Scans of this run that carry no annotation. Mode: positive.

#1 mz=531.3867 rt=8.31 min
[
253.137 (3%)
529.383 (5%)
531.387 (100%)
]

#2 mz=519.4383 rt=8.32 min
[
225.048 (1%)
299.067 (3%)
517.372 (38%)
519.438 (100%)
]

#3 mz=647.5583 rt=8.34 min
[
321.240 (6%)
323.252 (21%)
645.377 (3%)
645.545 (100%)
647.556 (61%)
]

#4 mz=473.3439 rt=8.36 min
[
471.330 (5%)
473.346 (100%)
]

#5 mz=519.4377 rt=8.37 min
[
237.112 (4%)
263.159 (4%)
477.385 (5%)
517.308 (3%)
517.371 (54%)
519.439 (100%)
]

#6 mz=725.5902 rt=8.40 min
[
453.313 (5%)
559.471 (6%)
685.429 (11%)
722.501 (6%)
723.577 (21%)
725.589 (100%)
]

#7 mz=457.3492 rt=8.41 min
[
209.077 (7%)
455.336 (9%)
457.348 (100%)
]

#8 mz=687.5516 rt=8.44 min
[
152.066 (5%)
193.081 (6%)
311.152 (6%)
531.440 (13%)
532.439 (5%)
545.451 (8%)
555.433 (6%)
685.424 (12%)
685.641 (6%)
687.552 (100%)
]

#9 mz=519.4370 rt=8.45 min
[
298.340 (6%)
516.382 (5%)
517.295 (5%)
517.370 (100%)
519.440 (14%)
]

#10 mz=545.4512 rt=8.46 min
[
209.090 (7%)
315.226 (11%)
505.499 (43%)
506.503 (14%)
543.313 (9%)
543.379 (9%)
545.449 (100%)
]

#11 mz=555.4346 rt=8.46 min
[
195.097 (4%)
205.119 (3%)
221.111 (3%)
235.090 (3%)
271.164 (8%)
272.163 (3%)
329.242 (100%)
330.244 (26%)
331.246 (4%)
552.507 (5%)
555.435 (74%)
]

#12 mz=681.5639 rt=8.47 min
[
179.070 (1%)
209.084 (1%)
351.146 (1%)
409.286 (2%)
410.295 (1%)
678.485 (2%)
679.465 (1%)
679.547 (7%)
681.565 (100%)
]

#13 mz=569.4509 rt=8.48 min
[
299.196 (11%)
315.227 (100%)
316.228 (20%)
317.229 (3%)
569.449 (11%)
]

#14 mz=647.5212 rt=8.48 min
[
377.268 (13%)
378.271 (4%)
391.277 (3%)
435.341 (5%)
449.363 (6%)
463.372 (7%)
477.399 (2%)
644.523 (2%)
645.310 (2%)
645.503 (27%)
647.524 (100%)
]

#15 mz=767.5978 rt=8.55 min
[
497.343 (46%)
498.351 (9%)
765.502 (7%)
767.603 (100%)
]

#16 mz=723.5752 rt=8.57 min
[
181.082 (3%)
195.091 (3%)
453.316 (45%)
454.315 (9%)
607.390 (2%)
685.429 (3%)
686.430 (3%)
720.575 (5%)
721.507 (9%)
723.575 (100%)
]

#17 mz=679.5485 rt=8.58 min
[
409.292 (45%)
410.294 (12%)
411.293 (3%)
676.557 (6%)
677.480 (16%)
679.548 (100%)
]

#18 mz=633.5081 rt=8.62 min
[
209.075 (2%)
277.143 (2%)
297.282 (5%)
298.281 (2%)
327.227 (2%)
363.249 (13%)
364.251 (5%)
365.261 (2%)
435.346 (6%)
436.348 (4%)
503.409 (3%)
519.435 (2%)
597.482 (2%)
631.529 (5%)
633.506 (100%)
]

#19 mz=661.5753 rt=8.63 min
[
221.113 (2%)
315.223 (4%)
323.255 (37%)
324.260 (8%)
327.224 (3%)
361.299 (3%)
390.304 (3%)
391.286 (3%)
419.317 (3%)
597.479 (4%)
659.526 (20%)
661.572 (100%)
]

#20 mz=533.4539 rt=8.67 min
[
268.267 (4%)
286.274 (9%)
531.310 (3%)
531.387 (100%)
533.454 (92%)
]

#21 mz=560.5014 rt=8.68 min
[
197.075 (4%)
560.502 (100%)
]

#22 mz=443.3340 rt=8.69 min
[
443.336 (100%)
]

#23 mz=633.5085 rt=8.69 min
[
328.229 (5%)
363.251 (17%)
407.324 (9%)
435.341 (10%)
597.489 (4%)
630.539 (10%)
631.534 (11%)
633.507 (100%)
]

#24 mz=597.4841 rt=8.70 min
[
295.155 (4%)
315.227 (68%)
316.230 (18%)
327.226 (100%)
328.229 (26%)
339.181 (4%)
594.520 (7%)
595.322 (5%)
595.526 (14%)
597.485 (51%)
]

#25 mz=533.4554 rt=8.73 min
[
151.081 (3%)
293.134 (3%)
293.173 (4%)
491.407 (3%)
531.388 (100%)
533.452 (18%)
]

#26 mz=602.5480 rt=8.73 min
[
352.357 (12%)
359.294 (5%)
599.500 (20%)
600.515 (8%)
602.550 (100%)
]

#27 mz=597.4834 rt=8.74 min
[
181.079 (6%)
223.095 (7%)
315.225 (22%)
327.226 (31%)
328.231 (8%)
359.297 (10%)
594.516 (100%)
595.371 (4%)
595.522 (37%)
597.487 (19%)
]

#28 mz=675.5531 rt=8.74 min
[
197.077 (3%)
221.119 (3%)
279.155 (2%)
533.454 (32%)
534.456 (11%)
673.543 (3%)
675.555 (100%)
]

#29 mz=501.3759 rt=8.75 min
[
501.376 (100%)
]

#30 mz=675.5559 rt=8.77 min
[
255.114 (3%)
533.454 (39%)
534.461 (8%)
673.540 (14%)
675.555 (100%)
]

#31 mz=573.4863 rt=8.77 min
[
181.083 (20%)
195.099 (14%)
197.078 (12%)
297.281 (12%)
304.256 (19%)
311.146 (18%)
343.262 (11%)
570.451 (13%)
571.486 (12%)
573.487 (100%)
]

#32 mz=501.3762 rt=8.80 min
[
181.081 (4%)
255.115 (5%)
269.139 (4%)
499.356 (4%)
501.376 (100%)
]

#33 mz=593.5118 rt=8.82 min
[
193.077 (4%)
225.040 (3%)
237.113 (3%)
295.151 (4%)
299.062 (4%)
324.325 (9%)
338.345 (14%)
339.343 (7%)
340.339 (3%)
356.358 (5%)
590.436 (10%)
591.407 (8%)
593.513 (100%)
]

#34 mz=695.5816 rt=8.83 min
[
311.147 (1%)
353.194 (1%)
693.476 (6%)
693.560 (3%)
695.580 (100%)
]

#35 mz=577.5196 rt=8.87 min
[
147.115 (5%)
149.129 (8%)
161.129 (6%)
163.144 (6%)
193.159 (8%)
245.225 (26%)
263.236 (18%)
304.261 (13%)
574.515 (34%)
575.324 (5%)
575.411 (100%)
575.520 (21%)
]

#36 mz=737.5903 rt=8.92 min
[
453.321 (6%)
467.333 (40%)
468.346 (6%)
469.341 (5%)
737.591 (100%)
]

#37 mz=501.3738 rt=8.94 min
[
197.075 (5%)
237.112 (6%)
501.375 (100%)
]

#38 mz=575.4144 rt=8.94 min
[
255.120 (4%)
304.258 (7%)
324.327 (8%)
572.499 (4%)
573.399 (5%)
575.412 (100%)
]

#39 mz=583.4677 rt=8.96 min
[
313.209 (8%)
315.226 (100%)
316.229 (17%)
329.243 (4%)
583.469 (18%)
]

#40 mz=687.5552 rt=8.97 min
[
195.099 (4%)
223.093 (3%)
237.105 (3%)
329.155 (5%)
517.423 (3%)
684.637 (3%)
685.436 (12%)
685.552 (6%)
685.640 (8%)
687.554 (100%)
]

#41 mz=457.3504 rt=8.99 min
[
197.075 (5%)
209.080 (6%)
455.344 (5%)
457.348 (100%)
]

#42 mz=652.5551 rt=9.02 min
[
291.155 (6%)
649.445 (25%)
649.534 (33%)
650.446 (29%)
650.537 (16%)
652.554 (100%)
]

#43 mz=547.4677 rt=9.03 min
[
487.375 (2%)
545.297 (3%)
545.398 (33%)
547.469 (100%)
]

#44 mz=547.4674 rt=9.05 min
[
319.224 (4%)
459.254 (4%)
505.424 (5%)
545.398 (69%)
547.466 (100%)
]

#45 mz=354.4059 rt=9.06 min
[
223.093 (9%)
295.150 (6%)
298.343 (10%)
354.407 (100%)
]

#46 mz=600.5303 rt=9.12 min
[
330.275 (73%)
331.278 (18%)
332.280 (2%)
600.530 (100%)
]

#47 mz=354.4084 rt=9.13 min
[
209.075 (7%)
298.350 (11%)
299.352 (5%)
354.408 (100%)
]

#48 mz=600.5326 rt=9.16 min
[
297.274 (4%)
330.276 (80%)
331.280 (20%)
332.290 (11%)
600.532 (100%)
]

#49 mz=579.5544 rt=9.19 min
[
170.153 (3%)
210.184 (3%)
237.108 (3%)
307.153 (3%)
308.293 (32%)
309.298 (8%)
310.309 (100%)
311.312 (12%)
576.413 (11%)
577.416 (7%)
577.524 (3%)
]

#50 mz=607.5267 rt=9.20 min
[
243.285 (2%)
286.273 (5%)
324.328 (2%)
338.339 (5%)
605.423 (17%)
607.527 (100%)
]

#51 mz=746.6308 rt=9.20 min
[
147.114 (9%)
161.132 (6%)
175.147 (8%)
181.126 (4%)
189.160 (11%)
195.137 (5%)
201.161 (9%)
215.177 (11%)
217.196 (4%)
221.153 (5%)
235.169 (9%)
249.179 (5%)
275.199 (4%)
317.244 (4%)
321.259 (6%)
339.265 (14%)
340.270 (6%)
357.280 (61%)
358.282 (17%)
399.326 (100%)
400.325 (28%)
401.326 (6%)
]

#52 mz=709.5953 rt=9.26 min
[
281.137 (5%)
437.324 (6%)
707.414 (6%)
707.493 (45%)
707.579 (43%)
709.591 (100%)
]

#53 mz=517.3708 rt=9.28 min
[
515.358 (7%)
515.442 (7%)
517.370 (100%)
]

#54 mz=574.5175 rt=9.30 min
[
282.278 (6%)
283.284 (2%)
304.261 (10%)
305.265 (2%)
574.518 (100%)
]

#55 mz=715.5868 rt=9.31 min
[
237.076 (3%)
237.109 (3%)
303.228 (5%)
445.332 (29%)
446.330 (11%)
573.487 (16%)
574.493 (9%)
575.492 (4%)
713.514 (3%)
715.588 (100%)
]

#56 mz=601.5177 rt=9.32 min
[
181.083 (6%)
253.107 (6%)
329.153 (6%)
329.243 (26%)
330.248 (32%)
331.247 (13%)
344.262 (13%)
361.311 (14%)
543.451 (7%)
598.486 (13%)
599.490 (11%)
599.645 (5%)
601.519 (100%)
]

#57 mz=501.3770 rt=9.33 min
[
209.114 (4%)
501.377 (100%)
]

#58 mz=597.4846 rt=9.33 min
[
237.112 (5%)
313.214 (6%)
329.243 (100%)
330.244 (19%)
342.208 (4%)
343.260 (26%)
344.264 (8%)
597.484 (32%)
]

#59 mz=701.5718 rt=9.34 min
[
221.115 (3%)
223.095 (3%)
239.124 (3%)
253.114 (2%)
255.119 (3%)
325.121 (3%)
329.155 (3%)
379.286 (4%)
433.334 (5%)
447.347 (4%)
698.650 (10%)
699.367 (3%)
699.660 (5%)
701.572 (100%)
]

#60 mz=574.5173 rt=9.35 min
[
282.277 (7%)
283.279 (2%)
304.218 (1%)
304.260 (8%)
305.261 (1%)
324.297 (1%)
574.517 (100%)
]

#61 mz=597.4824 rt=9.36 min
[
179.068 (3%)
197.076 (4%)
205.083 (4%)
235.095 (4%)
248.108 (3%)
251.088 (3%)
251.125 (3%)
267.122 (3%)
313.211 (11%)
324.328 (20%)
329.241 (100%)
330.244 (20%)
331.248 (4%)
343.260 (23%)
344.261 (9%)
597.481 (25%)
]

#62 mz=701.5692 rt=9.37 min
[
315.226 (4%)
433.329 (5%)
447.344 (11%)
448.356 (3%)
698.654 (10%)
699.553 (3%)
699.629 (4%)
701.569 (100%)
]

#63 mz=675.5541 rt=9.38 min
[
405.294 (3%)
407.314 (23%)
408.311 (5%)
609.469 (4%)
673.435 (3%)
673.527 (9%)
675.554 (100%)
]

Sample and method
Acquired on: maXis
Sample: run type: standard; method: LC-MS/MS, maXis Q-ToF, positive mode; material: synthetic acyl ester mixture with fatty acid C17:0
Dataset: Synthetic mixtures of acyl esters
Tags: acyl esters, lipid
